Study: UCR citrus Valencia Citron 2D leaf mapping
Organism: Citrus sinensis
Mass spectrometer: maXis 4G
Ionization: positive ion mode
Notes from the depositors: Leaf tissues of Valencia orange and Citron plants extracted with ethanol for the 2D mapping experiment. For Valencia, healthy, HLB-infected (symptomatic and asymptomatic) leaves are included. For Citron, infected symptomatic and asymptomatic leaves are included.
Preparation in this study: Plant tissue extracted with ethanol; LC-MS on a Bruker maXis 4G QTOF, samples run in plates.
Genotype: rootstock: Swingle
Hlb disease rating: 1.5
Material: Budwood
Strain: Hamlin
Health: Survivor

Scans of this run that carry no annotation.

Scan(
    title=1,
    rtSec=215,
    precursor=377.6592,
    mass_to_charge=np.array([118.890, 178.064, 180.956, 214.092, 237.046, 244.046, 246.099, 260.119, 274.989, 283.108, 290.116, 306.127, 320.137, 328.098, 340.655, 347.108, 348.683, 353.651, 354.657, 355.158, 360.150, 362.650, 363.160, 368.654, 369.121, 369.153, 376.155, 377.660]),
    int=np.array([1, 1, 1, 1, 1, 1, 1, 1, 1, 2, 2, 1, 2, 1, 2, 1, 1, 3, 4, 3, 2, 6, 1, 11, 2, 3, 1, 100])
)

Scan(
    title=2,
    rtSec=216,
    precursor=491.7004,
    mass_to_charge=np.array([92.878, 145.030, 154.037, 177.055, 187.082, 189.066, 213.166, 233.850, 265.082, 284.052, 298.340, 305.060, 305.120, 317.062, 325.098, 356.158, 359.653, 368.655, 369.158, 370.147, 377.660, 378.158, 378.667, 408.130, 440.093, 442.440, 471.004, 489.152]),
    int=np.array([6, 22, 6, 37, 6, 6, 7, 6, 10, 9, 6, 7, 6, 6, 6, 6, 7, 9, 6, 7, 100, 25, 12, 7, 7, 6, 7, 9])
)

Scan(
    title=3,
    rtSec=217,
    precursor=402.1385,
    mass_to_charge=np.array([127.039, 134.995, 163.114, 181.017, 181.046, 182.996, 190.052, 203.025, 205.063, 217.037, 226.069, 235.070, 247.075, 269.087, 270.088, 278.095, 283.087, 289.089, 293.137, 298.089, 299.092, 307.099, 307.920, 332.104, 335.144, 350.064, 350.114, 393.137]),
    int=np.array([16, 10, 11, 11, 14, 12, 17, 20, 14, 15, 44, 29, 12, 100, 11, 36, 11, 15, 12, 71, 10, 36, 11, 13, 15, 12, 57, 19])
)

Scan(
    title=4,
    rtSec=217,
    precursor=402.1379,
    mass_to_charge=np.array([105.035, 143.003, 143.074, 145.065, 203.028, 205.068, 221.038, 226.066, 235.077, 260.085, 268.075, 269.089, 270.086, 271.085, 278.092, 279.097, 286.085, 287.096, 290.095, 298.089, 307.092, 311.097, 321.114, 335.152, 349.102, 350.115, 353.162, 393.130]),
    int=np.array([31, 10, 8, 7, 8, 11, 10, 12, 17, 8, 11, 100, 11, 8, 18, 11, 7, 10, 8, 13, 19, 10, 9, 7, 8, 58, 11, 16])
)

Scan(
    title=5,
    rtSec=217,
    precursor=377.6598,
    mass_to_charge=np.array([125.070, 167.073, 202.080, 206.070, 215.038, 220.064, 231.065, 240.082, 248.109, 251.107, 256.031, 283.785, 285.997, 305.085, 315.153, 321.081, 336.058, 337.001, 349.106, 354.152, 354.658, 355.157, 367.660, 368.654, 369.165, 369.682, 370.655, 377.659]),
    int=np.array([5, 5, 6, 5, 6, 7, 6, 7, 5, 6, 5, 6, 5, 5, 7, 5, 6, 6, 5, 9, 18, 6, 10, 9, 8, 7, 12, 100])
)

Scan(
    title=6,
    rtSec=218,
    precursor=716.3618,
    mass_to_charge=np.array([126.052, 169.137, 191.071, 191.149, 207.059, 215.034, 254.116, 272.126, 273.108, 339.170, 347.207, 355.119, 355.197, 357.188, 369.176, 386.125, 436.248, 450.091, 490.269, 519.274, 569.302, 585.574, 601.346, 688.375, 698.352, 714.340, 714.384, 716.361]),
    int=np.array([9, 10, 6, 9, 7, 6, 10, 10, 7, 6, 6, 11, 6, 6, 12, 7, 8, 6, 9, 7, 8, 6, 7, 8, 19, 8, 26, 100])
)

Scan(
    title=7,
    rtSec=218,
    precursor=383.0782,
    mass_to_charge=np.array([105.034, 199.048, 225.080, 229.086, 257.122, 259.119, 266.079, 275.080, 283.063, 292.087, 313.091, 337.155, 341.129, 371.115, 374.126, 383.077]),
    int=np.array([100, 4, 4, 14, 5, 6, 7, 8, 5, 4, 5, 4, 4, 8, 6, 17])
)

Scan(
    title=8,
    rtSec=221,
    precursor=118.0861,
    mass_to_charge=np.array([78.986, 118.087]),
    int=np.array([7, 100])
)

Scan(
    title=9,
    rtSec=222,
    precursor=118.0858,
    mass_to_charge=np.array([88.980, 115.004, 118.088]),
    int=np.array([7, 6, 100])
)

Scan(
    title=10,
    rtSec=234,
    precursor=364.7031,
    mass_to_charge=np.array([86.096, 87.102, 136.077, 139.134, 151.077, 167.085, 179.122, 193.098, 213.087, 221.200, 233.123, 242.120, 261.025, 288.172, 300.883, 308.168, 316.174, 321.186, 322.892, 327.176, 332.167, 334.084, 339.170, 340.032, 344.097, 348.242, 356.149, 364.700]),
    int=np.array([100, 7, 12, 7, 7, 10, 11, 8, 7, 6, 7, 6, 11, 9, 8, 14, 12, 9, 8, 8, 8, 9, 13, 8, 7, 8, 7, 17])
)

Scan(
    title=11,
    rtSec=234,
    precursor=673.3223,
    mass_to_charge=np.array([157.106, 159.120, 169.099, 183.115, 195.120, 197.133, 209.131, 211.148, 255.131, 283.172, 325.214, 326.219, 337.111, 349.149, 375.228, 383.682, 384.173, 393.237, 405.242, 429.230, 465.299, 466.306, 533.238, 534.245, 569.311, 601.271, 656.307, 673.327]),
    int=np.array([11, 11, 13, 19, 16, 17, 10, 15, 9, 15, 100, 14, 10, 15, 10, 20, 14, 16, 17, 14, 64, 22, 94, 33, 9, 15, 11, 25])
)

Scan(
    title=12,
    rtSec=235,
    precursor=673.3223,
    mass_to_charge=np.array([182.111, 183.120, 185.137, 195.121, 197.134, 209.138, 211.148, 223.152, 225.128, 233.154, 257.155, 283.166, 323.199, 325.216, 326.220, 345.228, 393.241, 405.247, 429.225, 429.274, 447.288, 465.301, 466.308, 533.237, 534.242, 569.310, 655.317, 673.322]),
    int=np.array([9, 8, 6, 9, 11, 10, 7, 11, 6, 6, 6, 10, 12, 58, 13, 8, 13, 10, 9, 7, 23, 57, 13, 100, 33, 12, 7, 21])
)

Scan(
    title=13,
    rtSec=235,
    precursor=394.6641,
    mass_to_charge=np.array([167.084, 173.132, 211.151, 215.100, 220.114, 230.108, 233.068, 235.099, 235.151, 237.110, 240.107, 242.105, 244.101, 249.115, 251.111, 258.120, 261.135, 270.137, 273.145, 279.096, 279.146, 288.152, 297.184, 301.117, 322.146, 369.658, 383.152, 383.656]),
    int=np.array([6, 6, 7, 7, 10, 5, 16, 7, 6, 6, 6, 8, 7, 21, 7, 19, 6, 27, 8, 6, 100, 18, 6, 12, 12, 7, 23, 6])
)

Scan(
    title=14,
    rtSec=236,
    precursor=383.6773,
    mass_to_charge=np.array([105.020, 111.117, 149.104, 161.048, 162.048, 177.044, 187.073, 192.069, 216.064, 216.089, 229.057, 235.154, 237.096, 261.093, 264.020, 279.142, 292.118, 313.147, 331.964, 335.094, 352.165, 361.676, 368.668, 374.671, 375.178, 375.675, 381.153, 383.678]),
    int=np.array([3, 3, 3, 3, 3, 3, 3, 3, 3, 3, 3, 3, 3, 3, 3, 13, 3, 9, 3, 3, 4, 4, 3, 6, 5, 4, 4, 100])
)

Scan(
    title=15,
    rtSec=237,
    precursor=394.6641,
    mass_to_charge=np.array([99.045, 130.063, 133.015, 177.063, 187.069, 194.108, 204.085, 215.102, 229.125, 233.070, 233.098, 242.104, 249.117, 251.121, 258.121, 261.131, 270.135, 271.133, 276.106, 279.143, 280.150, 281.136, 288.150, 305.079, 313.142, 322.143, 349.058, 383.155]),
    int=np.array([6, 7, 5, 5, 6, 6, 6, 12, 8, 7, 9, 6, 11, 6, 13, 5, 12, 5, 5, 100, 6, 7, 10, 5, 8, 14, 5, 13])
)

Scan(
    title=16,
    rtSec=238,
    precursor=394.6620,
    mass_to_charge=np.array([218.112, 229.083, 240.115, 244.112, 248.147, 249.120, 253.113, 258.124, 267.124, 267.169, 270.138, 277.105, 279.145, 280.116, 280.152, 287.099, 288.150, 301.120, 313.141, 322.138, 349.059, 383.155, 383.664, 389.038]),
    int=np.array([5, 4, 7, 7, 5, 10, 6, 16, 6, 4, 31, 5, 100, 6, 8, 4, 10, 5, 6, 4, 4, 16, 7, 4])
)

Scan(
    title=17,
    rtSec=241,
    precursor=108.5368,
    mass_to_charge=np.array([87.005, 90.902, 96.007, 96.098, 97.007, 99.014, 106.037]),
    int=np.array([55, 50, 100, 80, 35, 88, 75])
)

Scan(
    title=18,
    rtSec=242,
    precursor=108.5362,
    mass_to_charge=np.array([87.005, 96.010, 98.512, 106.521]),
    int=np.array([20, 20, 100, 6])
)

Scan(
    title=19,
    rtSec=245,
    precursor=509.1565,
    mass_to_charge=np.array([158.997, 161.059, 161.137, 175.153, 207.761, 251.069, 252.129, 267.065, 271.063, 280.072, 281.050, 281.080, 282.083, 299.091, 335.086, 360.094, 371.101, 382.092, 389.848, 416.116, 428.807, 453.892, 461.082, 463.408, 492.159, 498.429, 503.273, 507.219]),
    int=np.array([6, 8, 7, 6, 6, 48, 6, 8, 9, 7, 10, 100, 27, 28, 7, 7, 8, 8, 10, 7, 7, 9, 9, 9, 7, 8, 10, 14])
)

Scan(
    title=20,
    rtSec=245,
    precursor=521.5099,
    mass_to_charge=np.array([175.039, 189.997, 207.046, 219.108, 232.072, 259.098, 261.112, 265.080, 266.069, 293.145, 321.939, 340.920, 369.075, 380.108, 386.111, 390.832, 395.487, 406.188, 476.224, 484.456, 498.493, 499.000, 500.186, 502.132, 507.505, 507.991, 516.501, 518.977]),
    int=np.array([15, 14, 13, 14, 20, 14, 27, 16, 15, 14, 16, 14, 16, 14, 16, 15, 23, 16, 15, 16, 100, 25, 14, 14, 74, 25, 16, 20])
)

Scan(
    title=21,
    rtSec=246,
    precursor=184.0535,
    mass_to_charge=np.array([95.069, 111.964, 116.024, 119.929, 129.066, 131.975, 133.103, 133.983, 135.953, 141.957, 142.984, 143.995, 155.087, 156.974, 159.967, 160.969, 161.038, 162.980, 163.110, 164.076, 165.127, 170.042, 176.049, 177.977, 178.061, 181.132, 182.055, 184.056]),
    int=np.array([30, 25, 45, 29, 30, 62, 26, 45, 51, 100, 43, 30, 61, 46, 73, 39, 79, 25, 31, 31, 29, 100, 49, 99, 36, 27, 27, 71])
)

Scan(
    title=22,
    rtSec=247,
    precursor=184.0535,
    mass_to_charge=np.array([113.961, 123.121, 125.987, 128.062, 133.980, 136.956, 138.960, 141.962, 142.986, 143.987, 148.028, 150.020, 152.033, 159.968, 161.037, 163.962, 170.043, 170.815, 171.004, 172.966, 173.049, 176.947, 177.950, 177.980, 179.048, 181.024, 182.055, 184.056]),
    int=np.array([47, 13, 27, 18, 36, 22, 16, 16, 42, 27, 30, 17, 18, 100, 65, 17, 90, 16, 16, 24, 36, 36, 12, 16, 68, 15, 28, 36])
)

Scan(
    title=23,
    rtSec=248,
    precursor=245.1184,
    mass_to_charge=np.array([128.059, 131.052, 149.005, 149.020, 161.058, 175.042, 187.049, 188.039, 188.105, 189.055, 190.053, 191.039, 199.000, 201.068, 212.822, 214.061, 221.071, 224.992, 225.019, 226.832, 228.076, 229.088, 229.905, 240.926, 243.108, 245.120]),
    int=np.array([9, 7, 7, 5, 7, 7, 18, 8, 7, 38, 8, 9, 7, 15, 5, 7, 9, 13, 11, 16, 11, 24, 10, 12, 7, 100])
)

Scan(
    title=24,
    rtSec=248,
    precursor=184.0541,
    mass_to_charge=np.array([97.969, 114.966, 131.978, 131.999, 133.977, 141.958, 142.975, 153.961, 155.042, 159.968, 160.954, 161.037, 162.034, 164.041, 166.056, 170.042, 171.043, 172.970, 177.985, 179.044, 180.806, 182.056, 184.051]),
    int=np.array([9, 9, 6, 13, 32, 8, 12, 11, 10, 56, 12, 49, 17, 10, 11, 100, 17, 30, 24, 35, 8, 11, 19])
)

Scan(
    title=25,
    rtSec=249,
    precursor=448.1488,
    mass_to_charge=np.array([98.975, 137.066, 145.063, 161.140, 163.057, 177.009, 195.048, 201.002, 219.028, 221.021, 261.031, 263.148, 279.041, 297.232, 299.163, 306.132, 324.130, 333.126, 336.127, 352.137, 369.200, 387.141, 393.209, 396.146, 397.149, 426.156, 426.670, 427.164]),
    int=np.array([9, 8, 9, 6, 8, 11, 6, 11, 8, 6, 14, 8, 25, 7, 6, 7, 13, 8, 11, 8, 8, 14, 10, 100, 10, 52, 18, 8])
)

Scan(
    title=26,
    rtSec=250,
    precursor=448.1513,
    mass_to_charge=np.array([95.047, 135.082, 138.102, 156.989, 175.043, 177.021, 198.100, 201.009, 235.085, 242.030, 266.093, 269.082, 279.037, 292.109, 306.113, 307.055, 315.125, 319.204, 324.123, 333.152, 342.121, 345.144, 378.116, 396.147, 405.137, 426.154, 426.659, 432.851]),
    int=np.array([9, 17, 9, 10, 12, 13, 12, 26, 10, 11, 10, 11, 27, 9, 15, 10, 19, 10, 26, 9, 10, 16, 9, 100, 16, 67, 19, 9])
)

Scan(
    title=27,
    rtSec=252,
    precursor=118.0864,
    mass_to_charge=np.array([115.506, 118.086]),
    int=np.array([10, 100])
)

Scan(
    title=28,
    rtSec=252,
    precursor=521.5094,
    mass_to_charge=np.array([157.108, 198.015, 213.180, 225.161, 229.037, 230.091, 281.081, 325.078, 327.887, 355.228, 356.235, 357.240, 364.923, 366.959, 387.076, 399.253, 407.033, 410.087, 442.266, 451.736, 459.273, 474.734, 475.240, 498.494, 507.450, 507.503, 508.002, 519.308]),
    int=np.array([16, 13, 18, 22, 14, 18, 25, 21, 13, 21, 15, 22, 13, 14, 14, 43, 14, 13, 23, 13, 60, 100, 52, 89, 13, 93, 25, 33])
)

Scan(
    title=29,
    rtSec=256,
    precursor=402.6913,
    mass_to_charge=np.array([124.113, 130.066, 131.069, 170.062, 205.083, 212.103, 219.091, 262.121, 280.085, 312.122, 323.150, 327.139, 332.151, 338.142, 338.160, 338.662, 339.160, 339.665, 353.166, 353.666, 360.184, 380.169, 388.694, 389.196, 389.705, 393.686, 395.698, 402.691]),
    int=np.array([1, 13, 1, 1, 1, 1, 1, 1, 1, 1, 1, 1, 1, 1, 1, 1, 3, 1, 2, 1, 1, 1, 2, 2, 1, 1, 1, 100])
)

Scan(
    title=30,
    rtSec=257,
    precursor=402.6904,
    mass_to_charge=np.array([130.065, 131.071, 162.066, 164.072, 181.031, 182.073, 195.091, 221.096, 240.037, 244.062, 253.138, 266.071, 279.051, 297.130, 323.683, 324.104, 331.033, 336.066, 338.651, 339.162, 340.168, 347.184, 353.183, 359.134, 367.185, 380.193, 388.699, 402.691]),
    int=np.array([13, 2, 2, 2, 2, 2, 2, 2, 2, 2, 2, 3, 2, 2, 3, 2, 2, 2, 2, 2, 2, 2, 3, 2, 2, 2, 5, 100])
)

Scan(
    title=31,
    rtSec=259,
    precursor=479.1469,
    mass_to_charge=np.array([145.029, 249.070, 251.070, 252.067, 257.077, 269.081, 275.077, 320.202, 372.127, 442.967, 443.131, 443.485]),
    int=np.array([5, 5, 100, 12, 6, 24, 7, 4, 5, 4, 4, 4])
)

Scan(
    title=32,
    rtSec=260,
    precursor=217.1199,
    mass_to_charge=np.array([100.018, 100.887, 112.986, 131.969, 134.011, 143.116, 147.038, 152.032, 155.078, 161.038, 170.043, 173.208, 174.970, 175.048, 179.049, 180.143, 182.048, 184.052, 184.228, 189.026, 191.041, 193.059, 202.059, 203.948, 204.056, 210.072, 217.116]),
    int=np.array([18, 6, 7, 14, 13, 12, 23, 23, 11, 21, 100, 11, 8, 7, 11, 7, 9, 19, 10, 5, 8, 75, 9, 13, 16, 9, 67])
)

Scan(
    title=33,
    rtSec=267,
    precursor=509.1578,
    mass_to_charge=np.array([134.056, 142.051, 165.092, 241.090, 251.069, 252.075, 256.895, 259.027, 260.150, 265.123, 280.126, 281.046, 281.076, 281.706, 283.081, 287.089, 299.093, 300.094, 340.117, 356.120, 373.412, 381.090, 406.352, 411.850, 459.656, 467.972, 497.872, 506.152]),
    int=np.array([12, 11, 11, 11, 54, 14, 12, 11, 17, 12, 14, 22, 100, 11, 11, 12, 33, 12, 12, 14, 11, 13, 13, 12, 13, 12, 11, 12])
)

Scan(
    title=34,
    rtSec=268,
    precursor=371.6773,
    mass_to_charge=np.array([134.038, 173.078, 181.090, 202.986, 212.113, 243.040, 268.122, 270.046, 279.094, 283.020, 286.078, 300.858, 303.137, 304.148, 305.067, 314.056, 327.157, 327.653, 329.896, 330.888, 335.111, 340.662, 341.902, 343.083, 349.662, 350.161, 363.171, 371.680]),
    int=np.array([7, 9, 7, 6, 8, 9, 7, 11, 8, 7, 7, 7, 9, 8, 7, 6, 7, 15, 7, 8, 8, 7, 8, 7, 28, 9, 8, 100])
)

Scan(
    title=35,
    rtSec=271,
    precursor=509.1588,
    mass_to_charge=np.array([140.073, 184.047, 187.157, 195.001, 208.960, 229.092, 230.091, 234.018, 251.072, 261.120, 281.017, 281.080, 297.102, 299.092, 329.330, 344.068, 350.889, 358.851, 381.430, 382.948, 396.858, 402.101, 418.102, 438.666, 451.019, 466.064, 471.322, 507.396]),
    int=np.array([15, 7, 7, 7, 7, 12, 8, 7, 13, 7, 9, 100, 14, 26, 8, 7, 11, 7, 9, 8, 9, 8, 7, 9, 10, 7, 10, 8])
)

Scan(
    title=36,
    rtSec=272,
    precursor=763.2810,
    mass_to_charge=np.array([127.038, 161.060, 167.070, 215.105, 229.094, 231.048, 235.142, 267.104, 279.172, 285.106, 321.147, 351.156, 355.087, 358.864, 373.190, 373.749, 381.202, 393.199, 395.191, 411.210, 419.189, 420.194, 455.213, 515.229, 516.237, 527.603, 557.236, 761.401]),
    int=np.array([28, 33, 20, 20, 15, 42, 14, 13, 17, 13, 15, 17, 13, 14, 13, 13, 15, 15, 16, 36, 27, 13, 24, 100, 28, 14, 17, 15])
)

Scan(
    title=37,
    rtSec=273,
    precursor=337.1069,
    mass_to_charge=np.array([131.048, 163.079, 163.141, 164.151, 165.083, 176.028, 182.096, 185.094, 191.110, 203.081, 229.081, 273.014, 285.021, 289.974, 294.919, 299.898, 308.868, 312.061, 314.856, 314.936, 317.075, 317.933, 318.087, 322.099, 330.925, 332.848, 335.119, 337.109]),
    int=np.array([4, 5, 4, 5, 4, 6, 4, 4, 6, 8, 4, 6, 7, 4, 4, 5, 4, 4, 5, 10, 6, 4, 4, 7, 4, 4, 11, 100])
)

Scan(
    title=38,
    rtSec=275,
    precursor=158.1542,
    mass_to_charge=np.array([84.079, 97.989, 102.094, 106.993, 116.980, 124.976, 125.001, 133.980, 139.951, 140.957, 141.957, 142.990, 143.016, 150.045, 151.977, 152.951, 158.157]),
    int=np.array([11, 4, 18, 10, 7, 13, 14, 7, 7, 10, 6, 5, 4, 8, 7, 5, 100])
)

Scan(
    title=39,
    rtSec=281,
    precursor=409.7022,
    mass_to_charge=np.array([130.064, 131.064, 159.061, 164.053, 170.061, 177.095, 197.126, 230.084, 241.086, 272.126, 294.152, 312.141, 331.674, 345.174, 349.149, 359.164, 360.180, 360.690, 368.888, 370.882, 374.182, 374.682, 388.888, 395.702, 396.198, 397.713, 407.242, 409.699]),
    int=np.array([10, 1, 1, 2, 3, 3, 1, 2, 1, 2, 2, 2, 2, 2, 2, 2, 4, 2, 2, 4, 3, 2, 2, 4, 2, 2, 2, 100])
)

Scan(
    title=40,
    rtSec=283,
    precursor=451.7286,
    mass_to_charge=np.array([130.066, 164.153, 206.111, 229.086, 254.106, 263.131, 278.159, 286.114, 292.099, 293.349, 304.143, 310.154, 317.124, 332.659, 346.157, 346.686, 366.677, 381.179, 392.181, 402.231, 402.703, 409.703, 410.127, 410.202, 437.733, 438.233, 442.695, 451.729]),
    int=np.array([7, 3, 2, 3, 2, 2, 2, 3, 2, 3, 4, 2, 3, 2, 3, 2, 3, 3, 2, 2, 10, 8, 2, 3, 12, 5, 3, 100])
)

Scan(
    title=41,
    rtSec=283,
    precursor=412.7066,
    mass_to_charge=np.array([130.066, 409.700, 410.201, 410.700, 411.203, 412.707]),
    int=np.array([15, 6, 100, 33, 7, 7])
)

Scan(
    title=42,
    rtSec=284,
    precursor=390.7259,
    mass_to_charge=np.array([86.053, 86.097, 127.094, 130.067, 159.091, 169.098, 187.097, 199.139, 200.101, 222.991, 225.200, 254.116, 256.157, 283.078, 284.137, 303.172, 326.693, 332.705, 334.083, 334.181, 334.853, 337.063, 349.144, 355.208, 356.222, 371.116, 372.865, 384.211]),
    int=np.array([15, 100, 17, 42, 24, 12, 13, 11, 12, 12, 23, 24, 24, 13, 43, 14, 24, 17, 13, 20, 11, 11, 33, 14, 13, 18, 12, 16])
)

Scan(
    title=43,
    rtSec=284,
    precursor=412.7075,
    mass_to_charge=np.array([130.066, 131.072, 360.685, 396.207, 410.201, 410.703, 411.202, 412.703]),
    int=np.array([10, 4, 6, 4, 100, 33, 7, 8])
)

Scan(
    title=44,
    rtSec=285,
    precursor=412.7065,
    mass_to_charge=np.array([130.067, 170.061, 292.904, 297.138, 297.332, 314.143, 334.655, 345.680, 355.668, 360.686, 370.884, 388.891, 403.186, 409.704, 410.200, 410.702, 411.204]),
    int=np.array([17, 8, 5, 4, 4, 5, 4, 4, 5, 5, 12, 6, 6, 17, 100, 48, 29])
)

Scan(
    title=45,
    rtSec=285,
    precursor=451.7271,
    mass_to_charge=np.array([130.065, 136.932, 203.105, 223.159, 229.093, 287.160, 288.134, 302.182, 315.153, 316.141, 331.654, 365.106, 366.906, 370.865, 380.995, 388.715, 394.211, 395.937, 396.368, 397.043, 398.687, 402.706, 403.207, 407.709, 429.723, 432.882, 444.968, 451.728]),
    int=np.array([3, 3, 3, 2, 2, 3, 3, 3, 3, 3, 2, 3, 3, 4, 2, 2, 3, 2, 3, 3, 2, 4, 5, 3, 3, 3, 2, 100])
)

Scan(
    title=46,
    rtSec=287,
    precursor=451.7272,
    mass_to_charge=np.array([116.978, 192.082, 205.784, 223.131, 229.094, 230.090, 231.109, 240.127, 253.132, 261.143, 302.089, 306.940, 313.092, 315.106, 324.097, 344.130, 347.219, 355.352, 366.694, 370.884, 381.232, 398.357, 402.358, 403.199, 415.209, 431.864, 438.722, 451.728]),
    int=np.array([5, 4, 4, 5, 11, 6, 5, 5, 4, 5, 4, 5, 5, 9, 4, 6, 4, 7, 5, 4, 5, 4, 4, 4, 5, 4, 4, 100])
)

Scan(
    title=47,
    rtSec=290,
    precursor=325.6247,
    mass_to_charge=np.array([133.083, 171.039, 178.080, 183.936, 203.181, 205.079, 212.081, 218.058, 253.090, 256.067, 259.109, 270.087, 271.098, 272.072, 281.066, 281.934, 282.083, 285.113, 290.095, 290.111, 293.083, 294.079, 297.117, 298.994, 299.087, 301.086, 302.086, 308.235]),
    int=np.array([33, 23, 22, 25, 22, 24, 35, 25, 39, 23, 35, 43, 50, 23, 23, 29, 23, 98, 24, 24, 53, 24, 100, 23, 29, 25, 73, 29])
)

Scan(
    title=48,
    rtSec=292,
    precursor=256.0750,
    mass_to_charge=np.array([109.105, 137.092, 152.151, 157.063, 173.061, 178.039, 195.133, 201.051, 204.038, 205.057, 212.021, 214.042, 215.039, 217.047, 217.091, 218.025, 223.257, 227.069, 229.054, 235.064, 237.057, 237.186, 238.031, 239.058, 242.069, 242.094, 243.069, 252.950]),
    int=np.array([48, 44, 46, 46, 50, 61, 85, 72, 48, 48, 67, 61, 46, 76, 44, 63, 74, 81, 80, 56, 100, 50, 46, 65, 46, 72, 44, 83])
)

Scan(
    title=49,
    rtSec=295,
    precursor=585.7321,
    mass_to_charge=np.array([130.035, 130.066, 213.060, 248.064, 261.165, 276.062, 279.068, 285.046, 338.069, 338.922, 342.120, 368.885, 440.819, 458.466, 464.147, 464.778, 471.192, 476.962, 479.093, 485.813, 488.885, 493.193, 543.782, 552.516, 576.735, 578.740, 579.248, 585.733]),
    int=np.array([3, 12, 3, 3, 4, 3, 4, 3, 3, 3, 3, 4, 3, 3, 3, 3, 4, 3, 3, 5, 5, 5, 3, 4, 5, 3, 8, 100])
)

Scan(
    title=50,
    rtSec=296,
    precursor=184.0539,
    mass_to_charge=np.array([84.962, 97.956, 97.967, 113.964, 125.059, 128.065, 131.050, 131.975, 133.980, 137.922, 152.028, 152.041, 155.058, 157.062, 159.971, 161.038, 165.071, 170.044, 171.045, 171.786, 174.028, 179.051, 182.054]),
    int=np.array([15, 14, 12, 13, 14, 24, 9, 7, 41, 19, 15, 16, 11, 6, 34, 46, 23, 100, 24, 18, 13, 25, 53])
)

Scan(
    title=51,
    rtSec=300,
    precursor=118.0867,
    mass_to_charge=np.array([103.015, 118.086]),
    int=np.array([11, 100])
)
